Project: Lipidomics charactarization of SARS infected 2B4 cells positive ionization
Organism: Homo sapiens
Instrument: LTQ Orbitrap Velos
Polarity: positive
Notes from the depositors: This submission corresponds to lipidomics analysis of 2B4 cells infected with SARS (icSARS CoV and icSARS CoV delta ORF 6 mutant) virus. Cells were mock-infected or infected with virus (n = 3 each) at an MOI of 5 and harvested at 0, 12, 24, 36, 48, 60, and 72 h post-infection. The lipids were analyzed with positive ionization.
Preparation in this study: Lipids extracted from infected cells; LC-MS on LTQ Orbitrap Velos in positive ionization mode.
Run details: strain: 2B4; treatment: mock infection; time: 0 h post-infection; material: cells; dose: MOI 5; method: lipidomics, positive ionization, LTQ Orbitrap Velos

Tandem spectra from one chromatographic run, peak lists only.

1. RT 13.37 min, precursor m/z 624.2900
high [above 50% of base peak]	513.2173
mid [15-50%]	419.2164
low [below 15%]	134.9928,135.9500,227.0271,228.0129,229.0361,420.2095,421.2117,511.2665,512.2954,513.8716,606.3989,607.3532

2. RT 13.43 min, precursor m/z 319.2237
high [above 50% of base peak]	249.1409
mid [15-50%]	221.1418,291.1918,301.1786
low [below 15%]	89.0817,133.0765,151.0741,167.0650,225.0698,231.2009,233.1361,237.1131,245.1730,255.1715,257.1853,259.1719,261.1597,262.1998,263.1317,273.1652,277.2234,283.2181

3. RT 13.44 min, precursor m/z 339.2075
high [above 50% of base peak]	283.1037
mid [15-50%]	295.1414,321.1927
low [below 15%]	95.0846,121.0731,135.1347,149.0582,221.0758,227.1149,239.0899,247.2053,253.0626,265.2093,269.1028,277.1362,279.1117,282.1659,283.7078,293.1620,297.1161,303.2118,311.1870,320.1987,322.3269

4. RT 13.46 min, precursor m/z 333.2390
high [above 50% of base peak]	315.2199
mid [15-50%]	233.1351,263.1395,287.2014
low [below 15%]	122.0310,127.0603,135.1492,147.1086,151.0566,163.0750,177.1720,191.1501,235.1448,245.1699,249.1545,251.1826,259.1100,269.2173,273.1691,277.1472,289.2388,291.1625,297.2829,301.2796,303.2083,305.2282,314.3112,316.1739

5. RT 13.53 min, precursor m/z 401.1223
high [above 50% of base peak]	201.0754,383.2220
mid [15-50%]	255.1296,329.1331,345.1161
low [below 15%]	129.0187,183.1579,217.1942,235.0632,257.1251,271.2062,273.0200,301.1240,311.2208,317.2013,327.0833,340.2818,341.2049,355.1905,357.1306,363.2782,365.2277,369.1374,371.2356,373.2426,382.2809,384.1715,385.7997

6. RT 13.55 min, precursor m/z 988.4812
high [above 50% of base peak]	971.6169
mid [15-50%]	493.2268,519.2299,803.4163,928.6503
low [below 15%]	209.1498,235.1040,292.2692,354.2029,397.4741,442.3743,569.3245,650.3631,735.7272,737.4197,777.5256,795.7559,845.5676,883.6106,911.5061,926.5598,927.6609,942.4464,945.0622,953.7400,970.5128,972.8193

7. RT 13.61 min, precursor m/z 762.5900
high [above 50% of base peak]	184.0128
mid [15-50%]	185.0031,577.5434
low [below 15%]	186.0006,378.2239,385.2921,498.4203,621.5071,719.5154,727.5173,744.3670,745.4860

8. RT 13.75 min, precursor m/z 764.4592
high [above 50% of base peak]	271.0081,729.4286,747.5134
mid [15-50%]	156.9492,623.5014,704.4905
low [below 15%]	183.9751,185.0290,229.0490,289.1544,343.1923,384.9963,403.2016,457.2487,498.5353,499.2408,517.2808,573.4146,579.5997,613.4012,615.3774,659.4525,687.3684,703.4739,721.4780,728.7200,734.2905,746.5087

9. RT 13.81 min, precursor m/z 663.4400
high [above 50% of base peak]	603.3908,646.4012
low [below 15%]	420.4095,550.4933,551.3573,601.7434,602.5036,604.0046,607.3928,633.2513,633.9511,645.4626,647.4530,654.7677

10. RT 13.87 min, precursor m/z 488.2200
high [above 50% of base peak]	403.1282
mid [15-50%]	235.0963,236.0990,237.1021,402.1261,471.1908
low [below 15%]	105.0331,119.0862,121.0282,149.0229,169.1903,175.1566,189.9726,199.0745,200.0794,214.0752,236.7372,268.2577,305.1646,332.7668,335.2548,367.2452,385.1190,387.2077,401.1215,417.3317,438.5294,471.3484

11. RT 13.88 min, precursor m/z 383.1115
high [above 50% of base peak]	297.0319,365.2413
mid [15-50%]	148.9801,313.0810,327.1581,347.2082,383.1060
low [below 15%]	210.1469,211.1718,217.0304,227.1908,228.1722,233.1070,235.0595,247.1714,257.1405,269.0055,271.0547,281.2417,295.1264,300.2668,301.1838,309.1521,323.2275,337.1722,355.2543,364.2313,366.2515

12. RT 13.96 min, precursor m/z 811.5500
high [above 50% of base peak]	751.5482,793.6019,794.5456
low [below 15%]	184.0334,193.0204,265.0963,291.2072,292.1805,309.1494,335.2355,336.2991,353.1797,397.2372,441.2735,667.4240,668.4114,706.5081,725.1161,749.5661,750.5878,776.5062,795.2989

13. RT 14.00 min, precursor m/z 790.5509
high [above 50% of base peak]	227.2004
mid [15-50%]	184.0732
low [below 15%]	95.0856,97.1007,109.1008,121.1018,133.0858,135.1171,177.1127,185.0771,186.0766,265.2520,499.2806,605.5488,622.5239,649.5173

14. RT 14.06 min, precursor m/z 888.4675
high [above 50% of base peak]	493.2697,777.4278
mid [15-50%]	703.3923,737.3958,871.4933
low [below 15%]	209.1149,285.1565,419.2124,569.3125,628.6562,778.4086,844.0929,853.4401,870.4615

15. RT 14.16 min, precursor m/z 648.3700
high [above 50% of base peak]	537.3797
mid [15-50%]	536.3616,631.3972
low [below 15%]	135.0801,136.0943,328.3363,419.3829,420.3326,421.2399,437.4436,445.8921,493.2686,494.4243,495.2994,519.3863,535.2556,545.9869,557.4517,558.7556,570.2161,592.5076,601.9685,613.3511,618.1487,625.5739,630.4459,632.0890,636.8878

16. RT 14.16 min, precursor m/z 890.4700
high [above 50% of base peak]	494.2194,495.2911,705.4995,779.4271
mid [15-50%]	493.2467,704.3831,739.4174,778.4890,872.4956,873.5977
low [below 15%]	209.0368,285.1618,419.2184,420.2316,421.2227,569.3194,570.3590,571.4155,655.2609,703.4824,737.1874,738.3779,754.5552,777.4504,780.6013,801.5421,846.5080,855.4318

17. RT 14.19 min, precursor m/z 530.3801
high [above 50% of base peak]	513.2532
mid [15-50%]	389.2535
low [below 15%]	132.0757,259.1108,387.2676,388.2643,404.1851,417.2083,437.3828,459.3793,460.4165,474.3017,494.3880,495.2499,500.8155,512.3028,521.2678,522.1631,530.3809

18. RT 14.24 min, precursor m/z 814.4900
high [above 50% of base peak]	796.5751
mid [15-50%]	629.5944,797.5444
low [below 15%]	183.9821,753.5435,754.5682,795.5819

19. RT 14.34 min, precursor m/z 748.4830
high [above 50% of base peak]	184.0729
mid [15-50%]	385.2732
low [below 15%]	93.0699,119.0858,164.0098,171.9907,178.9194,184.0938,185.0764,186.0772,190.7915,262.7669,266.2840,296.8995,364.2591,408.8144,437.8976,504.7615

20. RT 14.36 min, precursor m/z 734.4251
high [above 50% of base peak]	184.0365,717.4407
mid [15-50%]	725.5806
low [below 15%]	185.0750,255.2834,256.2570,493.2940,496.3371,548.4425,549.3718,593.4524,635.2084,674.4365,681.5038,699.3940,704.2462,716.3661,718.2120

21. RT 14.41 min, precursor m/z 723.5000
high [above 50% of base peak]	706.5166
mid [15-50%]	663.5032
low [below 15%]	291.2064,292.2130,580.3854,618.4645,661.5347,662.5680,664.2946,705.6872,707.3269

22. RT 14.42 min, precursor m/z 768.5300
high [above 50% of base peak]	750.5174,751.4831
low [below 15%]	177.0412,291.1772,292.1890,309.1252,335.2338,336.2188,625.4035,627.5686,663.4907,706.5298,707.5219,708.5092,752.2443

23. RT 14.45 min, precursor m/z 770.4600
high [above 50% of base peak]	770.4659
mid [15-50%]	184.0733
low [below 15%]	93.0327,246.8476,247.8743,250.8529,447.4984,554.4941,571.5317

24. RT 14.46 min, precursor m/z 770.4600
high [above 50% of base peak]	752.5468,753.5350
mid [15-50%]	184.0063,629.5735
low [below 15%]	627.6764,628.7649,708.5801,709.4937,710.5231,711.5875,727.5099,735.5303,751.5212

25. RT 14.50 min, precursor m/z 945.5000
high [above 50% of base peak]	493.2372,494.2433,760.4022,778.4311
mid [15-50%]	476.3100,742.5037,910.4292,928.5819
low [below 15%]	209.1653,325.1735,457.2895,458.3004,475.2216,569.3911,570.4141,610.4219,737.3800,738.4322,741.4605,759.4573,777.5577,809.6071,834.5562,885.6504,892.5574,901.5239,915.5298,927.5106

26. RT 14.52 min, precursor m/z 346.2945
high [above 50% of base peak]	87.0468,313.1970,314.1895
mid [15-50%]	260.2134,328.1900
low [below 15%]	164.1205,225.2200,226.1893,227.2409,233.1376,234.1051,245.1404,246.1305,261.2244,284.3015,285.2298,286.2547,290.1132,298.3330,300.2190,315.2058,318.2411,327.2824,329.1368

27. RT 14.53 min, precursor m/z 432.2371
high [above 50% of base peak]	165.0908,279.1924,361.2702
mid [15-50%]	317.2447,362.2733
low [below 15%]	97.1010,98.9841,111.1168,113.0598,145.0492,166.0941,173.1315,221.1510,233.1504,247.1659,249.1470,280.1954,288.2882,291.1936,303.2298,315.2291,318.2480,331.2228,357.2381,358.2430,385.3068,386.3077,414.0811

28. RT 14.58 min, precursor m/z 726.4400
high [above 50% of base peak]	708.4996,709.5202
mid [15-50%]	364.2275
low [below 15%]	363.2760,365.2158,585.5510,666.5004,691.4941

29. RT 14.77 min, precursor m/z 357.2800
high [above 50% of base peak]	227.0875,228.0853,340.2205
low [below 15%]	339.3997

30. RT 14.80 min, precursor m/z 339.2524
high [above 50% of base peak]	269.1273
mid [15-50%]	303.2289
low [below 15%]	91.0314,95.0853,97.0091,106.0410,109.1011,120.9669,121.1012,123.1167,135.1160,149.1326,151.1492,163.1474,172.9265,175.8292,233.1501,237.1038,237.8859,241.1217,283.1671,293.1917,295.2038,311.1996,321.1828,321.2783

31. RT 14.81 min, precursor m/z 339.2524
high [above 50% of base peak]	269.0758,321.1870
mid [15-50%]	283.0992,303.1798
low [below 15%]	109.1272,123.1045,137.1488,149.1367,151.0981,191.2183,197.0927,227.0777,237.1646,241.1397,247.1264,265.1565,270.1786,275.1786,279.2139,281.1353,285.1822,293.1904,295.1603,297.1131,304.1520,311.2356,320.3655,322.1077

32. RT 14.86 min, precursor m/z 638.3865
high [above 50% of base peak]	620.4854
mid [15-50%]	621.4329
low [below 15%]	577.4368,578.4205,602.4164,619.6104

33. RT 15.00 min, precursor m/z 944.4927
high [above 50% of base peak]	927.4863
low [below 15%]	209.1257,285.0959,325.1512,327.2429,475.2538,493.3188,549.3521,569.3263,609.3348,623.3513,625.3787,643.3635,665.4562,703.3944,741.4889,759.4762,777.4166,793.5435,815.4034,909.4472,926.4055,928.4049

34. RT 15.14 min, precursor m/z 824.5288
high [above 50% of base peak]	807.5555
mid [15-50%]	764.5316
low [below 15%]	191.0155,235.0600,247.1554,255.0999,265.1691,273.1891,279.0759,289.1995,291.1719,299.1201,305.1898,309.2247,317.2184,323.0988,335.2044,349.2262,367.1461,411.1793,455.1888,667.3784,681.3773,719.5787,763.5782,765.1564,806.6354,808.3989

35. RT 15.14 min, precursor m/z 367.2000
high [above 50% of base peak]	261.1459,297.1226,331.2238,367.2004
low [below 15%]	175.0754,233.1508,249.1463,269.1275,279.1565,285.1229,303.2291,315.1331,339.2055

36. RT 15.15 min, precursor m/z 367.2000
high [above 50% of base peak]	297.0972,331.2107
low [below 15%]	175.0233,261.1303,293.1706,307.2592,311.1382,332.3887,339.1478,348.2566,349.2477,350.2680

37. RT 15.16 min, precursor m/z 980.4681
high [above 50% of base peak]	493.2737,777.3876,795.3725
mid [15-50%]	511.1815
low [below 15%]	227.0406,535.7293,569.2947,577.6673,609.4872,646.7318,665.6790,696.3532,737.3065,778.1355,784.4975,800.6372,896.2328,906.1318,917.5378,924.6249,927.6536,934.4323,944.7726,945.5245,950.5946,961.9734,962.8748,963.6758

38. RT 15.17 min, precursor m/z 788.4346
high [above 50% of base peak]	753.4284
mid [15-50%]	184.0175,677.3711
low [below 15%]	184.9586,375.1980,393.2169,419.2121,603.5659,619.3495,659.4069,677.9760,752.5065,754.0798,770.5323,771.4874

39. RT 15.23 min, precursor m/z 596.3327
high [above 50% of base peak]	184.0732
low [below 15%]	124.9996

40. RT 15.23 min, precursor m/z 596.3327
high [above 50% of base peak]	184.0498
low [below 15%]	550.3693,561.2762,578.4708,579.3627

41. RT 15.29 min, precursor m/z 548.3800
high [above 50% of base peak]	531.3828
mid [15-50%]	505.2452,513.3627
low [below 15%]	163.9789,273.1865,313.1989,407.2771,425.2280,443.2641,461.2673,488.3403,530.3832

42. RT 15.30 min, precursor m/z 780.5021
high [above 50% of base peak]	763.5136
mid [15-50%]	720.5397
low [below 15%]	175.0750,177.0788,191.0403,235.0778,247.1692,255.1430,265.1852,273.2194,279.1100,291.2099,299.1572,305.2388,309.1458,317.2938,323.1360,335.2342,349.2948,353.2180,367.1283,411.2147,623.4507,637.3615,675.5240,719.5333,745.4722,764.3310

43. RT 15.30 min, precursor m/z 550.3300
high [above 50% of base peak]	533.3702
mid [15-50%]	507.2624,515.3612
low [below 15%]	265.1670,409.1206,427.2719,445.3610,462.0281,463.3908,491.4071,506.2952,514.4366,532.3879,534.2515,541.4172,542.0968

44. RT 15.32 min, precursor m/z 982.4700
high [above 50% of base peak]	493.2612,777.4324,797.4372
mid [15-50%]	494.2347,495.2964,513.2266,779.5055
low [below 15%]	209.0711,226.9738,229.0699,383.1544,511.5912,661.1226,662.3063,703.3949,723.6078,737.3337,738.4867,778.5023,796.4487,798.4586,895.5268,896.5075,919.6746,929.4962,947.6491,964.6022,965.4589

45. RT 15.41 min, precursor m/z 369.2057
high [above 50% of base peak]	119.0607
mid [15-50%]	133.0306,235.1011,313.1128,351.2170
low [below 15%]	157.0593,159.0716,167.0527,171.0790,173.0946,189.0922,201.1164,249.0815,257.1883,295.1695,299.0934,309.1646,311.1458,321.2557,323.2577,327.0956,331.2063,332.2109,333.2394,341.2132,350.2988,352.2284

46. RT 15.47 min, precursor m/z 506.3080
high [above 50% of base peak]	489.3518
low [below 15%]	265.1850,325.0388,407.2226,408.2678,433.3011,470.5744,471.4196,487.3797,488.4729

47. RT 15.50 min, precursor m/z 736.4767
high [above 50% of base peak]	719.5045
mid [15-50%]	676.5298
low [below 15%]	175.0630,177.0377,191.0789,235.0920,247.1607,255.1328,279.1183,291.1970,299.1979,305.2112,309.1663,317.2345,323.1579,335.2457,349.2547,353.2266,367.1102,411.2867,579.3680,593.3455,631.4664,675.5206,718.6981,720.1442

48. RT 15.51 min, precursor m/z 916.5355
high [above 50% of base peak]	899.5307
mid [15-50%]	283.0268,291.1715,327.0500,335.2069
low [below 15%]	194.9692,219.1086,235.1597,238.9717,247.1304,255.1808,273.1559,279.1290,289.2500,299.1381,317.2040,319.2451,323.1037,343.2621,371.0968,379.2528,415.1858,459.2398,503.2532,547.2833,591.3070,773.3680,898.7884

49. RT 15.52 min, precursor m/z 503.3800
high [above 50% of base peak]	486.3356
mid [15-50%]	362.2725,485.3857
low [below 15%]	360.1979,361.2757

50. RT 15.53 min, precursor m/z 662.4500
high [above 50% of base peak]	617.4160
mid [15-50%]	291.1611,491.2630,551.3117,645.4033
low [below 15%]	174.9904,177.0067,205.0013,221.1111,235.0257,247.1365,249.0425,255.0871,265.0837,279.0740,299.1107,317.1715,335.1805,419.2704,421.1556,519.2043,529.3677,550.2990,573.3943,576.1356,618.4052,627.3018,644.3961

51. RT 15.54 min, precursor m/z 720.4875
high [above 50% of base peak]	617.4500
mid [15-50%]	184.0056,291.1677,335.2139,703.4681
low [below 15%]	175.0176,177.1199,219.0284,221.1374,235.0200,247.1961,255.1408,263.0826,273.2501,279.1756,289.2260,299.1220,305.1694,309.2015,317.2031,379.2154,491.2890,529.4797,573.4244,577.3349,579.5466,685.5046,702.5418
